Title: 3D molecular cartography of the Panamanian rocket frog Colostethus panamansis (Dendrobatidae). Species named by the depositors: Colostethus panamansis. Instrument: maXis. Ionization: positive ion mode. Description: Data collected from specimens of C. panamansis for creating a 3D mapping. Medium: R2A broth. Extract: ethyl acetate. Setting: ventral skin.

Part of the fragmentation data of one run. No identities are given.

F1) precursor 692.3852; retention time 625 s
(549.478, 64)
(476.312, 81)
(411.284, 215)
(394.272, 73)
(393.272, 445)
(348.152, 141)
(311.241, 135)
(310.237, 1000)
(292.226, 131)
(237.123, 87)
(203.100, 116)
(185.092, 193)
(181.096, 202)
(175.108, 266)
(167.083, 156)
(157.097, 102)
(136.074, 163)
(130.083, 70)

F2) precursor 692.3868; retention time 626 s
(622.032, 94)
(494.317, 95)
(411.286, 237)
(394.279, 80)
(393.272, 404)
(348.161, 144)
(347.171, 131)
(311.237, 179)
(310.236, 1000)
(292.231, 169)
(237.121, 80)
(203.104, 150)
(185.089, 101)
(181.098, 211)
(175.109, 155)
(167.075, 84)
(136.076, 273)
(126.054, 87)

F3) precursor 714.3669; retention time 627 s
(691.037, 392)
(670.377, 1000)
(652.402, 484)
(586.223, 396)
(506.322, 410)
(494.165, 428)
(490.336, 401)
(410.151, 406)
(392.084, 424)
(381.235, 525)
(357.157, 410)
(355.140, 617)
(333.045, 479)
(234.961, 401)
(220.863, 396)
(219.097, 387)
(184.043, 438)
(111.117, 401)

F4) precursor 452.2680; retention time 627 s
(357.233, 40)
(355.238, 183)
(338.231, 357)
(337.225, 1000)
(321.184, 42)
(319.210, 43)
(310.327, 37)
(310.234, 72)
(309.236, 310)
(277.095, 41)
(241.128, 49)
(239.162, 48)
(233.040, 45)
(212.131, 53)
(211.120, 223)
(210.087, 39)
(156.024, 39)
(150.960, 44)

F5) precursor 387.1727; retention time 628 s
(332.127, 70)
(331.133, 606)
(275.064, 250)
(252.264, 65)
(231.077, 103)
(228.882, 68)
(227.041, 96)
(225.043, 87)
(223.060, 72)
(193.027, 290)
(189.128, 66)
(176.022, 134)
(175.015, 1000)
(171.031, 74)
(140.074, 88)
(125.995, 77)
(123.080, 69)
(100.052, 61)

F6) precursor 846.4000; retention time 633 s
(438.200, 109)
(437.193, 1000)
(416.213, 139)
(415.211, 480)
(281.138, 157)
(199.114, 20)
(136.081, 47)
(135.081, 249)
(129.055, 41)
(120.087, 45)
(119.086, 623)

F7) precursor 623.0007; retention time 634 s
(558.016, 334)
(541.008, 134)
(540.008, 1000)
(478.991, 62)
(477.989, 377)
(475.990, 265)
(455.986, 224)
(437.195, 73)
(415.972, 162)
(413.976, 151)
(393.968, 240)
(373.960, 65)
(351.960, 106)
(333.949, 69)
(331.953, 107)
(329.956, 63)
(289.942, 65)
(125.991, 57)

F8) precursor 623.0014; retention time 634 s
(559.023, 60)
(558.015, 350)
(541.006, 115)
(540.004, 1000)
(477.987, 375)
(475.994, 274)
(457.987, 84)
(455.988, 162)
(437.190, 85)
(415.971, 154)
(413.977, 168)
(393.968, 202)
(353.954, 73)
(351.960, 104)
(331.953, 104)
(289.947, 81)
(269.934, 60)
(125.992, 65)

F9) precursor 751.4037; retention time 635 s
(749.259, 165)
(659.270, 26)
(493.074, 22)
(439.197, 22)
(438.196, 220)
(437.193, 1000)
(360.215, 23)
(341.214, 26)
(335.212, 34)
(317.197, 26)
(282.076, 23)
(267.113, 26)
(223.100, 22)
(193.190, 23)
(164.926, 24)
(119.075, 24)
(118.914, 27)
(103.125, 25)

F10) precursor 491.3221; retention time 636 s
(489.337, 59)
(474.345, 64)
(473.340, 54)
(445.358, 51)
(437.212, 55)
(353.158, 55)
(335.289, 70)
(178.125, 50)
(152.058, 91)
(149.128, 53)
(140.052, 100)
(139.050, 1000)
(137.045, 77)
(133.064, 70)
(121.092, 59)
(121.038, 236)
(120.088, 50)
(96.993, 51)

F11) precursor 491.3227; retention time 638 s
(489.352, 36)
(474.356, 38)
(473.341, 168)
(464.375, 46)
(446.342, 147)
(444.357, 78)
(437.193, 37)
(341.112, 36)
(335.299, 50)
(321.244, 37)
(293.185, 36)
(140.049, 94)
(139.050, 1000)
(137.047, 96)
(135.079, 38)
(121.098, 33)
(121.040, 50)
(119.082, 65)

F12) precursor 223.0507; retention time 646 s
(221.123, 184)
(210.012, 182)
(209.013, 545)
(207.031, 1000)
(191.996, 305)
(190.997, 477)
(169.032, 172)
(155.004, 162)
(123.079, 254)
(113.059, 218)
(105.030, 312)
(99.085, 261)

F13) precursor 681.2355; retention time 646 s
(679.283, 239)
(636.271, 223)
(635.267, 223)
(592.277, 221)
(591.271, 1000)
(586.113, 239)
(564.341, 244)
(437.194, 299)
(379.201, 230)
(365.183, 209)
(365.132, 248)
(335.211, 257)
(294.931, 216)
(242.255, 223)
(195.097, 227)
(186.130, 276)
(158.080, 241)
(133.092, 214)

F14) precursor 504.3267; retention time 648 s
(488.345, 55)
(487.341, 272)
(486.337, 313)
(486.291, 42)
(444.341, 82)
(378.965, 42)
(345.978, 39)
(267.173, 40)
(263.168, 39)
(211.059, 50)
(185.893, 38)
(181.161, 53)
(173.070, 41)
(163.146, 41)
(153.043, 83)
(152.057, 1000)
(97.100, 41)
(95.089, 44)

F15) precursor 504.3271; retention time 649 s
(502.287, 33)
(487.348, 76)
(486.346, 328)
(422.220, 60)
(367.189, 33)
(343.075, 29)
(320.261, 30)
(265.110, 38)
(217.094, 30)
(182.049, 29)
(165.053, 33)
(153.057, 83)
(152.056, 1000)
(141.138, 28)
(135.034, 35)
(128.050, 29)
(127.116, 37)
(97.105, 39)

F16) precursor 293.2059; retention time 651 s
(276.194, 396)
(265.189, 73)
(248.198, 125)
(236.203, 278)
(233.160, 61)
(221.114, 67)
(196.169, 807)
(179.088, 156)
(178.086, 575)
(174.093, 67)
(153.072, 104)
(152.071, 1000)
(150.091, 148)
(140.069, 105)
(137.108, 80)
(109.088, 66)
(109.030, 70)
(98.064, 105)

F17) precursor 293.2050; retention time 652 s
(276.196, 385)
(248.201, 187)
(247.147, 121)
(236.205, 105)
(219.171, 243)
(208.213, 95)
(196.169, 412)
(179.090, 140)
(178.085, 854)
(171.132, 89)
(153.076, 96)
(152.070, 1000)
(148.046, 85)
(125.105, 79)
(124.073, 115)
(109.028, 107)
(98.062, 110)
(95.073, 94)

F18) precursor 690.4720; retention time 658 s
(557.383, 74)
(550.491, 364)
(549.489, 1000)
(448.985, 72)
(430.872, 77)
(351.177, 70)
(348.207, 67)
(342.188, 69)
(327.218, 84)
(313.275, 128)
(311.256, 87)
(301.152, 85)
(280.267, 160)
(253.117, 94)
(231.106, 89)
(229.134, 82)
(181.084, 86)
(152.024, 74)

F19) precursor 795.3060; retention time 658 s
(774.781, 335)
(752.349, 393)
(749.338, 344)
(707.335, 315)
(706.335, 577)
(705.338, 1000)
(645.403, 279)
(546.750, 321)
(479.248, 764)
(453.234, 292)
(347.119, 321)
(316.196, 315)
(305.205, 390)
(296.067, 344)
(218.073, 282)
(164.993, 312)
(111.004, 298)
(103.076, 308)

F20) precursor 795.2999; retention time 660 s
(793.612, 552)
(793.428, 642)
(757.530, 1000)
(749.307, 719)
(705.339, 914)
(659.336, 509)
(567.943, 476)
(526.202, 452)
(509.220, 452)
(432.240, 505)
(409.209, 419)
(393.169, 457)
(383.161, 738)
(348.162, 419)
(311.261, 443)
(179.068, 414)
(138.065, 495)
(115.077, 533)

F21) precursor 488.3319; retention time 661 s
(470.353, 46)
(445.358, 28)
(444.356, 43)
(429.187, 23)
(335.291, 23)
(248.992, 24)
(234.948, 24)
(210.035, 31)
(186.919, 27)
(179.177, 25)
(167.142, 28)
(158.146, 28)
(140.982, 25)
(137.047, 179)
(136.062, 1000)
(125.096, 27)
(123.114, 27)
(119.087, 24)

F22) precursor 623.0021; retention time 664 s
(559.021, 47)
(558.017, 275)
(541.007, 137)
(540.007, 1000)
(478.984, 42)
(477.990, 380)
(475.998, 217)
(457.981, 80)
(455.983, 178)
(415.973, 122)
(413.978, 130)
(393.970, 189)
(351.960, 59)
(333.947, 53)
(331.958, 88)
(290.930, 42)
(287.949, 43)
(269.939, 60)

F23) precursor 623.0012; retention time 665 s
(602.018, 53)
(558.015, 363)
(541.008, 103)
(540.005, 1000)
(478.987, 77)
(477.990, 415)
(475.991, 323)
(455.987, 165)
(416.951, 65)
(415.970, 111)
(413.975, 149)
(395.963, 67)
(393.970, 249)
(353.956, 53)
(351.961, 74)
(331.955, 161)
(289.941, 139)
(269.936, 64)

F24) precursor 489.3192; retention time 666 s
(487.478, 48)
(486.463, 53)
(472.403, 25)
(472.341, 84)
(471.333, 396)
(446.350, 44)
(444.356, 81)
(443.336, 31)
(335.288, 29)
(319.302, 26)
(307.200, 39)
(240.128, 34)
(187.149, 28)
(166.097, 27)
(138.048, 184)
(137.045, 1000)
(136.063, 48)
(121.098, 38)

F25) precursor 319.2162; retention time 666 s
(274.218, 186)
(234.227, 224)
(222.183, 947)
(207.122, 300)
(206.115, 250)
(205.159, 213)
(204.108, 290)
(203.174, 192)
(178.090, 359)
(173.113, 196)
(166.052, 388)
(161.090, 189)
(153.074, 212)
(152.069, 1000)
(149.132, 229)
(128.063, 197)
(123.080, 189)
(119.088, 188)

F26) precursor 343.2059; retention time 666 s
(341.209, 428)
(299.147, 438)
(274.246, 513)
(271.204, 1000)
(253.203, 423)
(245.103, 363)
(231.168, 478)
(212.113, 358)
(210.112, 368)
(209.138, 612)
(209.076, 383)
(175.113, 348)
(169.086, 388)
(153.039, 403)
(141.073, 423)
(134.062, 473)
(124.116, 463)
(97.065, 647)

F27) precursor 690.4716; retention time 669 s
(687.454, 57)
(656.284, 45)
(551.493, 47)
(550.492, 264)
(549.487, 1000)
(379.271, 54)
(378.259, 45)
(313.272, 65)
(282.276, 51)
(280.258, 117)
(239.237, 63)
(237.220, 151)
(235.206, 52)
(221.221, 56)
(135.115, 48)
(123.041, 59)
(121.099, 44)
(109.102, 45)

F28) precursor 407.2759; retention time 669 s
(405.304, 184)
(405.253, 137)
(335.300, 141)
(302.055, 150)
(301.060, 157)
(300.061, 152)
(299.062, 496)
(231.031, 146)
(226.045, 163)
(225.038, 214)
(224.131, 139)
(224.065, 274)
(221.108, 147)
(171.016, 1000)
(167.054, 323)
(155.021, 296)
(152.999, 291)
(137.009, 309)

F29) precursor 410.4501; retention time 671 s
(408.299, 347)
(408.230, 548)
(359.295, 341)
(351.279, 283)
(325.161, 277)
(298.685, 296)
(237.112, 408)
(224.138, 277)
(219.060, 325)
(173.005, 745)
(172.984, 309)
(171.010, 1000)
(161.137, 287)
(157.024, 306)
(155.005, 315)
(149.134, 328)
(137.023, 274)
(112.073, 271)

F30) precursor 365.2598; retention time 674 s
(347.268, 112)
(323.243, 266)
(322.235, 1000)
(317.290, 79)
(308.257, 119)
(304.228, 180)
(290.266, 136)
(268.227, 205)
(226.216, 330)
(222.151, 86)
(178.086, 204)
(152.071, 653)
(147.118, 147)
(140.074, 200)
(137.103, 95)
(122.062, 84)
(109.107, 87)
(105.068, 85)
